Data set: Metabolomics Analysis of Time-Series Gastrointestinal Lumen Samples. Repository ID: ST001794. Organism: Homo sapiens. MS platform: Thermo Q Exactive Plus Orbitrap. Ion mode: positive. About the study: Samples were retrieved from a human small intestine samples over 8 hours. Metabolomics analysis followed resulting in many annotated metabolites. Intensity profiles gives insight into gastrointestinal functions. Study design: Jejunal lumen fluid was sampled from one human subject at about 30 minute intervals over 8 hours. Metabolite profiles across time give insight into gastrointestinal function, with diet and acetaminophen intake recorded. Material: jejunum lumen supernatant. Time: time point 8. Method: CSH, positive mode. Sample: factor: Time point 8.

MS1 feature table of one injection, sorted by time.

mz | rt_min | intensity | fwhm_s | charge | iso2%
746.542 | 3.81 | 2.5e5 | 3 | - | -
826.562 | 3.81 | 1.9e5 | 2 | - | -
374.343 | 3.81 | 1.7e5 | 2 | - | -
301.196 | 3.81 | 1.7e5 | 6 | - | -
355.260 | 3.81 | 1.6e5 | 2 | - | -
671.488 | 3.82 | 4.3e5 | 3 | 1 | -
747.543 | 3.82 | 2.3e5 | 3 | - | -
359.328 | 3.82 | 1.7e5 | 4 | - | -
196.180 | 3.82 | 1.6e5 | 18 | - | -
416.375 | 3.83 | 2.8e5 | 5 | - | -
341.318 | 3.83 | 1.8e5 | 5 | - | -
694.565 | 3.83 | 1.6e5 | 2 | - | -
444.406 | 3.83 | 1.6e5 | 3 | - | -
158.965 | 3.83 | 2.6e5 | 34 | - | -
435.323 | 3.84 | 8.2e5 | 10 | - | -
409.331 | 3.84 | 3.6e5 | 3 | - | -
992.744 | 3.84 | 2.9e5 | 4 | 1 | -
449.339 | 3.85 | 2.8e5 | 8 | - | -
803.546 | 3.85 | 2.8e5 | 2 | 1 | -
997.700 | 3.85 | 1.9e5 | 4 | - | -
585.415 | 3.86 | 2.9e5 | 3 | 1 | -
502.346 | 3.88 | 5.7e5 | 3 | 1 | -
603.468 | 3.88 | 2.3e5 | 2 | - | -
589.451 | 3.88 | 2.0e5 | 2 | - | -
214.033 | 3.89 | 6.8e5 | 8 | - | -
142.004 | 3.89 | 4.1e5 | 23 | - | -
306.281 | 3.89 | 1.8e5 | 3 | - | -
784.490 | 3.89 | 1.7e5 | 3 | - | -
214.102 | 3.89 | 9.8e5 | 41 | 1 | -
894.670 | 3.89 | 3.3e5 | 4 | 1 | -
265.254 | 3.89 | 3.2e5 | 3 | - | -
236.169 | 3.90 | 5.7e5 | 3 | - | -
220.935 | 3.90 | 2.5e5 | 30 | - | -
463.355 | 3.90 | 2.0e5 | 3 | - | -
464.433 | 3.90 | 1.9e5 | 3 | - | -
441.299 | 3.91 | 1.3e6 | 9 | 1 | 4
314.307 | 3.91 | 6.1e5 | 3 | 1 | -
214.030 | 3.91 | 4.7e5 | 3 | - | -
597.415 | 3.92 | 2.4e5 | 3 | 1 | -
362.928 | 3.93 | 4.2e5 | 29 | - | -
278.894 | 3.94 | 2.0e5 | 14 | - | -
196.181 | 3.94 | 1.8e5 | 22 | - | -
506.422 | 3.95 | 5.5e5 | 8 | 1 | -
288.923 | 3.95 | 5.3e5 | 30 | - | -
520.438 | 3.95 | 4.5e5 | 7 | 1 | -
352.899 | 3.95 | 2.1e5 | 15 | - | -
420.406 | 3.95 | 1.9e5 | 3 | 1 | -
430.245 | 3.95 | 1.7e5 | 5 | - | -
457.273 | 3.96 | 1.7e5 | 4 | 1 | -
214.149 | 3.96 | 6.3e5 | 10 | - | -
420.887 | 3.96 | 2.2e5 | 14 | - | -
214.030 | 3.97 | 3.2e5 | 3 | - | -
356.911 | 3.97 | 2.7e5 | 14 | - | -
472.904 | 3.98 | 1.9e5 | 10 | - | -
540.891 | 3.98 | 1.7e5 | 10 | - | -
214.035 | 3.98 | 6.6e5 | 18 | - | -
135.102 | 3.98 | 6.1e5 | 10 | - | -
429.242 | 3.98 | 5.5e5 | 8 | - | -
803.546 | 3.98 | 1.7e5 | 9 | - | -
937.583 | 4.00 | 1.7e5 | 3 | 1 | -
430.915 | 4.02 | 3.9e5 | 29 | - | -
424.898 | 4.02 | 1.7e5 | 14 | - | -
934.645 | 4.02 | 1.4e6 | 3 | 1 | 19
955.574 | 4.02 | 1.1e6 | 3 | 1 | 25
962.676 | 4.02 | 4.4e5 | 3 | 1 | 27
214.071 | 4.04 | 2.4e5 | 5 | - | -
149.024 | 4.05 | 1.4e6 | 7 | - | -
485.362 | 4.05 | 1.9e5 | 3 | - | -
135.102 | 4.05 | 6.7e5 | 24 | 1 | -
729.581 | 4.05 | 1.7e5 | 2 | - | -
436.329 | 4.06 | 1.8e5 | 6 | - | -
397.385 | 4.07 | 8.7e5 | 3 | 1 | 5
594.475 | 4.07 | 7.7e5 | 3 | 1 | -
488.448 | 4.07 | 5.0e5 | 3 | 1 | -
460.417 | 4.07 | 4.8e5 | 3 | 1 | -
1175.873 | 4.08 | 5.3e5 | 3 | 1 | 32
667.419 | 4.08 | 5.0e5 | 4 | 1 | -
214.110 | 4.08 | 3.0e5 | 50 | - | -
475.464 | 4.09 | 7.7e5 | 3 | 1 | -
433.417 | 4.09 | 6.1e5 | 3 | 1 | -
489.480 | 4.09 | 5.0e5 | 3 | 1 | -
716.569 | 4.09 | 2.3e5 | 3 | 1 | -
796.527 | 4.09 | 1.7e5 | 2 | - | -
214.146 | 4.09 | 6.5e5 | 4 | - | -
615.405 | 4.09 | 1.8e5 | 4 | - | -
213.229 | 4.09 | 1.7e5 | 4 | - | -
214.958 | 4.09 | 1.6e5 | 3 | - | -
366.375 | 4.12 | 3.7e5 | 14 | 1 | -
142.004 | 4.12 | 3.5e5 | 4 | - | -
224.202 | 4.14 | 2.0e5 | 92 | - | -
149.024 | 4.15 | 1.3e6 | 4 | - | -
214.031 | 4.15 | 6.1e5 | 12 | - | -
716.526 | 4.15 | 5.4e5 | 3 | 1 | -
517.346 | 4.15 | 5.0e5 | 3 | 1 | -
604.452 | 4.15 | 5.0e5 | 3 | 1 | -
559.382 | 4.15 | 4.3e5 | 3 | 1 | -
562.405 | 4.15 | 3.8e5 | 3 | 1 | -
294.940 | 4.15 | 2.2e5 | 14 | - | -
618.467 | 4.16 | 4.3e5 | 3 | 1 | -
668.549 | 4.16 | 3.7e5 | 6 | - | -
712.554 | 4.16 | 3.3e5 | 3 | 1 | -
200.193 | 4.18 | 1.8e5 | 6 | - | -
673.504 | 4.19 | 8.7e5 | 7 | 1 | 11
697.528 | 4.22 | 1.9e5 | 3 | - | -
675.546 | 4.22 | 1.2e6 | 4 | 1 | 13
149.024 | 4.23 | 1.2e6 | 5 | - | -
671.489 | 4.23 | 5.3e5 | 6 | 1 | -
742.541 | 4.23 | 3.4e5 | 3 | 1 | -
666.533 | 4.23 | 2.3e5 | 7 | - | -
472.904 | 4.23 | 2.0e5 | 13 | - | -
196.180 | 4.23 | 1.8e5 | 26 | - | -
540.892 | 4.24 | 1.7e5 | 7 | - | -
429.242 | 4.25 | 5.9e5 | 13 | 1 | -
803.546 | 4.25 | 2.1e5 | 14 | - | -
225.210 | 4.25 | 1.9e5 | 23 | - | -
352.899 | 4.28 | 2.3e5 | 13 | - | -
214.034 | 4.28 | 6.4e5 | 6 | - | -
131.163 | 4.28 | 6.1e5 | 53 | - | -
476.411 | 4.29 | 2.8e5 | 3 | 1 | -
420.887 | 4.29 | 2.5e5 | 14 | - | -
504.443 | 4.30 | 2.9e5 | 3 | - | -
340.359 | 4.30 | 1.7e5 | 3 | - | -
495.347 | 4.32 | 1.3e6 | 5 | - | -
869.652 | 4.32 | 5.9e5 | 3 | 1 | -
701.562 | 4.32 | 4.2e5 | 3 | 1 | -
615.348 | 4.32 | 4.1e5 | 4 | 1 | -
676.553 | 4.32 | 1.9e5 | 2 | - | -
609.331 | 4.32 | 1.7e5 | 2 | - | -
547.360 | 4.33 | 1.5e6 | 4 | 1 | -
537.332 | 4.33 | 3.8e5 | 4 | 1 | 36
653.478 | 4.33 | 1.8e5 | 4 | - | -
214.113 | 4.33 | 1.8e5 | 17 | - | -
544.496 | 4.34 | 1.2e6 | 4 | 1 | 9
214.106 | 4.34 | 4.9e5 | 32 | - | -
530.480 | 4.34 | 4.6e5 | 4 | 1 | -
496.350 | 4.35 | 3.4e5 | 5 | - | -
457.391 | 4.35 | 7.9e5 | 4 | 1 | -
460.417 | 4.35 | 2.5e5 | 3 | - | -
876.563 | 4.35 | 1.8e5 | 3 | 1 | -
472.474 | 4.36 | 2.5e5 | 3 | 1 | -
429.374 | 4.37 | 1.4e6 | 3 | 1 | 3
236.169 | 4.37 | 5.8e5 | 4 | - | -
140.069 | 4.37 | 3.2e5 | 4 | - | -
732.565 | 4.37 | 2.5e5 | 3 | 1 | -
501.428 | 4.37 | 2.0e5 | 2 | - | -
447.349 | 4.38 | 8.9e5 | 11 | 1 | -
469.367 | 4.38 | 6.2e5 | 3 | 1 | -
214.145 | 4.38 | 5.8e5 | 4 | - | -
534.454 | 4.38 | 3.6e5 | 9 | 1 | -
666.533 | 4.38 | 3.6e5 | 4 | 1 | -
925.752 | 4.38 | 3.3e5 | 3 | 1 | -
754.545 | 4.38 | 3.2e5 | 4 | 1 | -
158.965 | 4.38 | 3.0e5 | 16 | - | -
492.442 | 4.38 | 2.7e5 | 3 | 1 | -
350.256 | 4.38 | 2.3e5 | 11 | 1 | -
650.539 | 4.38 | 2.1e5 | 3 | 1 | -
615.501 | 4.38 | 1.8e5 | 2 | 1 | -
336.252 | 4.38 | 1.7e5 | 5 | - | -
359.328 | 4.38 | 1.6e5 | 3 | - | -
210.111 | 4.38 | 1.6e5 | 3 | - | -
672.492 | 4.38 | 1.6e5 | 4 | - | -
427.380 | 4.38 | 6.1e5 | 3 | 1 | -
444.407 | 4.38 | 4.9e5 | 3 | 1 | -
504.442 | 4.38 | 3.7e5 | 3 | 1 | -
343.333 | 4.38 | 2.7e5 | 9 | - | -
514.485 | 4.38 | 2.6e5 | 3 | - | -
480.396 | 4.38 | 2.6e5 | 12 | - | -
476.411 | 4.38 | 2.3e5 | 3 | - | -
797.521 | 4.38 | 2.0e5 | 2 | - | -
472.438 | 4.39 | 9.4e5 | 3 | 1 | -
390.338 | 4.39 | 9.2e5 | 3 | 1 | -
655.494 | 4.39 | 6.6e5 | 3 | 1 | -
678.571 | 4.39 | 3.0e5 | 3 | 1 | -
694.565 | 4.39 | 2.9e5 | 4 | 1 | -
548.470 | 4.39 | 2.9e5 | 9 | 1 | -
449.362 | 4.39 | 2.9e5 | 3 | - | -
528.501 | 4.39 | 2.0e5 | 3 | - | -
477.443 | 4.39 | 1.9e5 | 2 | - | -
195.124 | 4.40 | 3.2e5 | 165 | - | -
442.356 | 4.40 | 3.2e5 | 3 | 1 | -
435.396 | 4.41 | 7.0e5 | 3 | 1 | -
196.181 | 4.42 | 1.7e5 | 16 | - | -
465.374 | 4.43 | 2.6e5 | 4 | 1 | -
731.597 | 4.44 | 5.7e5 | 4 | 1 | 6
142.004 | 4.44 | 3.5e5 | 18 | - | -
772.552 | 4.44 | 2.0e5 | 4 | 1 | -
653.478 | 4.45 | 2.2e5 | 5 | 1 | -
469.331 | 4.45 | 4.8e5 | 8 | 1 | -
149.024 | 4.46 | 1.4e6 | 4 | - | -
537.415 | 4.48 | 3.3e5 | 3 | 1 | -
472.904 | 4.48 | 2.2e5 | 29 | - | -
462.148 | 4.50 | 3.2e5 | 5 | 1 | 33
294.940 | 4.50 | 2.3e5 | 31 | - | -
142.004 | 4.51 | 3.7e5 | 5 | - | -
318.242 | 4.51 | 1.9e5 | 29 | - | -
689.562 | 4.51 | 3.9e5 | 3 | 1 | -
131.163 | 4.52 | 6.0e5 | 5 | - | -
424.898 | 4.52 | 1.6e5 | 29 | - | -
736.539 | 4.55 | 4.1e5 | 7 | 1 | -
196.160 | 4.57 | 1.7e5 | 53 | - | -
758.534 | 4.58 | 2.6e5 | 4 | 1 | -
714.571 | 4.58 | 1.3e6 | 3 | 1 | 13
731.596 | 4.58 | 4.8e5 | 4 | 1 | -
531.410 | 4.59 | 1.0e6 | 3 | 1 | -
553.392 | 4.59 | 9.7e5 | 3 | 1 | -
576.468 | 4.59 | 5.4e5 | 3 | 1 | -
618.516 | 4.59 | 4.1e5 | 3 | 1 | -
584.473 | 4.59 | 3.0e5 | 3 | 1 | -
696.557 | 4.59 | 2.4e5 | 4 | 1 | -
521.404 | 4.60 | 5.4e5 | 3 | 1 | -
632.531 | 4.60 | 3.1e5 | 3 | 1 | -
577.371 | 4.60 | 1.6e5 | 3 | - | -
135.102 | 4.62 | 6.2e5 | 12 | - | -
214.150 | 4.62 | 6.0e5 | 2 | - | -
671.490 | 4.62 | 2.1e5 | 4 | 1 | -
673.506 | 4.63 | 7.5e5 | 7 | 1 | -
139.124 | 4.63 | 6.4e5 | 20 | - | -
668.549 | 4.63 | 3.3e5 | 7 | 1 | -
142.997 | 4.63 | 3.0e5 | 63 | - | -
187.058 | 4.63 | 1.9e5 | 48 | - | -
214.075 | 4.64 | 4.7e5 | 94 | - | -
214.036 | 4.64 | 4.0e5 | 2 | - | -
780.557 | 4.65 | 1.1e6 | 4 | 1 | -
430.915 | 4.65 | 4.0e5 | 41 | - | -
803.546 | 4.65 | 2.1e5 | 8 | - | -
806.573 | 4.65 | 1.9e5 | 6 | - | -
414.271 | 4.68 | 1.1e6 | 30 | - | -
657.509 | 4.68 | 9.8e5 | 10 | 1 | -
429.242 | 4.68 | 5.4e5 | 28 | - | -
617.517 | 4.68 | 2.8e5 | 9 | - | -
218.921 | 4.68 | 1.9e5 | 10 | - | -
755.560 | 4.68 | 1.8e5 | 7 | - | -
214.150 | 4.68 | 6.5e5 | 3 | 1 | -
362.928 | 4.68 | 4.5e5 | 43 | - | -
650.538 | 4.70 | 2.6e5 | 6 | 1 | -
352.899 | 4.70 | 2.3e5 | 32 | - | -
368.390 | 4.70 | 2.2e5 | 3 | 1 | -
540.892 | 4.70 | 1.9e5 | 24 | - | -
226.952 | 4.71 | 1.2e6 | 80 | - | -
717.595 | 4.71 | 7.4e5 | 5 | 1 | 12
356.911 | 4.71 | 2.5e5 | 29 | - | -
465.373 | 4.72 | 4.8e5 | 4 | 1 | -
481.346 | 4.72 | 2.7e5 | 4 | 1 | -
214.146 | 4.73 | 6.1e5 | 7 | 1 | -
135.102 | 4.73 | 6.0e5 | 5 | - | -
978.765 | 4.73 | 1.9e5 | 4 | 1 | -
519.404 | 4.74 | 3.7e5 | 3 | 1 | -
678.570 | 4.74 | 3.5e5 | 7 | 1 | -
652.554 | 4.74 | 2.9e5 | 6 | - | -
409.384 | 4.74 | 2.6e5 | 7 | 1 | 13
449.339 | 4.74 | 2.4e5 | 16 | - | -
680.585 | 4.74 | 2.3e5 | 7 | 1 | -
983.720 | 4.74 | 1.8e5 | 7 | 1 | -
655.494 | 4.75 | 8.8e5 | 8 | - | -
782.573 | 4.75 | 4.8e5 | 5 | 1 | -
633.512 | 4.75 | 2.7e5 | 6 | 1 | -
513.509 | 4.75 | 2.6e5 | 12 | - | -
198.178 | 4.76 | 2.9e5 | 20 | - | -
788.631 | 4.77 | 5.3e5 | 4 | 1 | 9
675.519 | 4.77 | 2.0e5 | 6 | - | -
225.210 | 4.77 | 1.7e5 | 31 | - | -
512.506 | 4.78 | 6.9e5 | 11 | - | -
214.150 | 4.78 | 5.7e5 | 6 | - | -
415.274 | 4.79 | 2.0e5 | 30 | - | -
188.055 | 4.82 | 3.2e5 | 125 | - | -
778.539 | 4.82 | 2.8e5 | 3 | 1 | -
793.548 | 4.82 | 2.4e5 | 4 | 1 | -
214.068 | 4.82 | 2.0e5 | 6 | - | -
725.560 | 4.82 | 1.0e6 | 3 | 1 | 10
139.124 | 4.82 | 6.2e5 | 10 | - | -
655.494 | 4.87 | 1.1e6 | 4 | 1 | -
214.102 | 4.87 | 9.6e5 | 56 | 1 | -
734.632 | 4.87 | 2.0e5 | 2 | 1 | -
436.329 | 4.87 | 1.8e5 | 11 | - | -
720.617 | 4.88 | 2.4e5 | 3 | 1 | -
678.570 | 4.89 | 9.2e5 | 3 | 1 | -
659.525 | 4.89 | 8.3e5 | 5 | 1 | 13
828.555 | 4.89 | 7.9e5 | 4 | 1 | 18
633.512 | 4.89 | 7.7e5 | 3 | 1 | 7
682.601 | 4.89 | 5.8e5 | 3 | 1 | -
931.533 | 4.89 | 2.5e5 | 4 | 1 | -
896.542 | 4.89 | 2.2e5 | 3 | 1 | -
494.413 | 4.89 | 1.9e5 | 12 | - | -
359.328 | 4.89 | 1.7e5 | 8 | - | -
214.075 | 4.89 | 5.2e5 | 9 | - | -
142.004 | 4.89 | 3.6e5 | 24 | - | -
887.569 | 4.90 | 1.2e6 | 4 | 1 | 17
654.570 | 4.90 | 6.1e5 | 5 | 1 | -
650.538 | 4.90 | 4.2e5 | 5 | 1 | -
619.532 | 4.91 | 2.9e5 | 4 | 1 | -
601.522 | 4.91 | 1.8e5 | 4 | 1 | -
554.517 | 4.91 | 1.7e5 | 4 | - | -
776.583 | 4.92 | 2.5e5 | 4 | 1 | -
909.551 | 4.92 | 5.8e5 | 4 | 1 | -
236.169 | 4.92 | 4.0e5 | 7 | - | -
729.594 | 4.93 | 6.0e5 | 3 | 1 | 8
288.923 | 4.93 | 5.2e5 | 43 | - | -
395.369 | 4.93 | 5.0e5 | 2 | - | -
220.935 | 4.93 | 2.9e5 | 12 | - | -
536.506 | 4.93 | 2.8e5 | 4 | - | -
198.178 | 4.93 | 2.6e5 | 8 | - | -
214.144 | 4.93 | 2.1e5 | 2 | - | -
140.069 | 4.93 | 2.0e5 | 5 | - | -
755.559 | 4.93 | 1.8e5 | 5 | - | -
832.589 | 4.94 | 7.8e5 | 3 | 1 | 17
214.035 | 4.94 | 5.4e5 | 6 | - | -
594.512 | 4.94 | 2.9e5 | 2 | 1 | -
652.554 | 4.94 | 2.6e5 | 4 | 1 | -
644.549 | 4.94 | 2.0e5 | 4 | 1 | -
214.113 | 4.94 | 1.9e5 | 11 | - | -
675.520 | 4.95 | 7.6e5 | 5 | 1 | -
698.596 | 4.95 | 5.5e5 | 3 | 1 | 20
214.106 | 4.95 | 5.0e5 | 18 | - | -
278.894 | 4.95 | 1.8e5 | 36 | - | -
603.538 | 4.96 | 4.9e5 | 3 | 1 | -
880.596 | 4.96 | 4.8e5 | 3 | 1 | 20
216.924 | 4.96 | 4.4e5 | 45 | - | -
863.568 | 4.96 | 2.7e5 | 3 | 1 | -
420.887 | 4.96 | 2.6e5 | 8 | - | -
720.557 | 4.96 | 2.2e5 | 3 | 1 | -
754.539 | 4.97 | 2.3e5 | 3 | - | -
472.904 | 4.97 | 2.2e5 | 6 | - | -
214.033 | 5.00 | 6.7e5 | 40 | - | -
545.384 | 5.00 | 2.1e5 | 5 | 1 | -
415.274 | 5.00 | 1.7e5 | 8 | - | -
149.024 | 5.00 | 1.3e6 | 2 | - | -
429.242 | 5.01 | 4.1e5 | 5 | 1 | -
214.146 | 5.02 | 6.6e5 | 6 | 1 | -
535.438 | 5.02 | 4.0e5 | 4 | 1 | -
505.447 | 5.03 | 5.4e5 | 4 | 1 | -
580.496 | 5.03 | 2.7e5 | 4 | 1 | -
872.542 | 5.03 | 2.0e5 | 5 | 1 | -
139.124 | 5.04 | 5.9e5 | 21 | - | -
622.543 | 5.04 | 2.4e5 | 10 | - | -
510.490 | 5.05 | 7.4e5 | 4 | 1 | -
135.102 | 5.05 | 6.6e5 | 13 | - | -
619.532 | 5.05 | 5.3e5 | 5 | 1 | -
532.472 | 5.05 | 5.3e5 | 4 | 1 | -
492.479 | 5.05 | 2.6e5 | 4 | 1 | -
804.555 | 5.06 | 1.3e6 | 4 | 1 | -
705.593 | 5.06 | 1.1e6 | 4 | 1 | -
418.369 | 5.06 | 9.6e5 | 3 | 1 | -
626.538 | 5.06 | 2.3e5 | 4 | 1 | -
196.181 | 5.06 | 1.9e5 | 3 | - | -
682.601 | 5.06 | 1.5e6 | 4 | 1 | 9
463.428 | 5.06 | 6.3e5 | 3 | 1 | -
214.106 | 5.06 | 5.0e5 | 19 | - | -
727.575 | 5.06 | 2.2e5 | 4 | - | -
654.570 | 5.07 | 1.1e6 | 4 | 1 | 11
681.588 | 5.07 | 8.3e5 | 7 | - | -
631.493 | 5.07 | 5.2e5 | 4 | 1 | -
722.633 | 5.07 | 4.0e5 | 7 | 1 | -
736.647 | 5.07 | 3.2e5 | 7 | 1 | -
236.168 | 5.07 | 3.2e5 | 6 | - | -
601.522 | 5.07 | 2.8e5 | 4 | 1 | -
480.397 | 5.07 | 2.8e5 | 6 | - | -
722.557 | 5.07 | 2.7e5 | 3 | 1 | -
679.565 | 5.07 | 2.6e5 | 4 | - | -
505.474 | 5.07 | 2.5e5 | 3 | - | -
636.530 | 5.07 | 2.4e5 | 6 | - | -
675.497 | 5.07 | 2.3e5 | 4 | - | -
738.663 | 5.07 | 2.2e5 | 4 | 1 | -
695.596 | 5.07 | 2.2e5 | 3 | - | -
350.255 | 5.07 | 2.1e5 | 7 | - | -
594.512 | 5.07 | 2.1e5 | 3 | 1 | -
700.575 | 5.07 | 1.8e5 | 3 | 1 | -
724.647 | 5.07 | 1.7e5 | 4 | - | -
172.207 | 5.07 | 1.7e5 | 9 | - | -
693.580 | 5.08 | 2.2e5 | 3 | 1 | -
658.543 | 5.09 | 1.9e5 | 3 | - | -
680.586 | 5.10 | 1.5e6 | 7 | - | -
635.467 | 5.10 | 4.9e5 | 3 | 1 | -
341.318 | 5.10 | 1.8e5 | 17 | - | -
630.512 | 5.10 | 5.7e5 | 4 | 1 | -
442.406 | 5.10 | 3.3e5 | 7 | - | -
617.517 | 5.10 | 3.2e5 | 7 | 1 | -
830.570 | 5.10 | 2.5e5 | 4 | - | -
673.482 | 5.10 | 2.1e5 | 3 | - | -
635.527 | 5.11 | 4.5e5 | 7 | - | -
848.543 | 5.11 | 3.7e5 | 5 | 1 | -
760.065 | 5.13 | 5.5e5 | 4 | 1 | -
1456.661 | 5.14 | 2.1e5 | 2 | - | -
1118.358 | 5.14 | 2.0e5 | 4 | 2 | -
781.558 | 5.14 | 8.9e5 | 5 | - | -
214.149 | 5.14 | 6.9e5 | 9 | - | -
1097.870 | 5.14 | 6.9e5 | 3 | 2 | -
184.074 | 5.14 | 4.6e5 | 5 | - | -
1131.864 | 5.14 | 3.7e5 | 3 | 2 | -
1497.140 | 5.14 | 3.4e5 | 4 | 1 | -
802.549 | 5.14 | 2.3e5 | 6 | - | -
304.181 | 5.14 | 2.2e5 | 6 | - | -
770.561 | 5.14 | 1.8e5 | 2 | 2 | -
189.640 | 5.14 | 1.7e5 | 5 | - | -
652.554 | 5.15 | 1.2e6 | 7 | 1 | -
179.395 | 5.15 | 1.1e6 | 4 | - | -
214.103 | 5.15 | 1.0e6 | 24 | - | -
179.400 | 5.15 | 7.4e5 | 4 | - | -
755.550 | 5.15 | 6.3e5 | 5 | 1 | 25
773.570 | 5.15 | 5.3e5 | 4 | 2 | -
1434.178 | 5.15 | 5.2e5 | 3 | 1 | 65
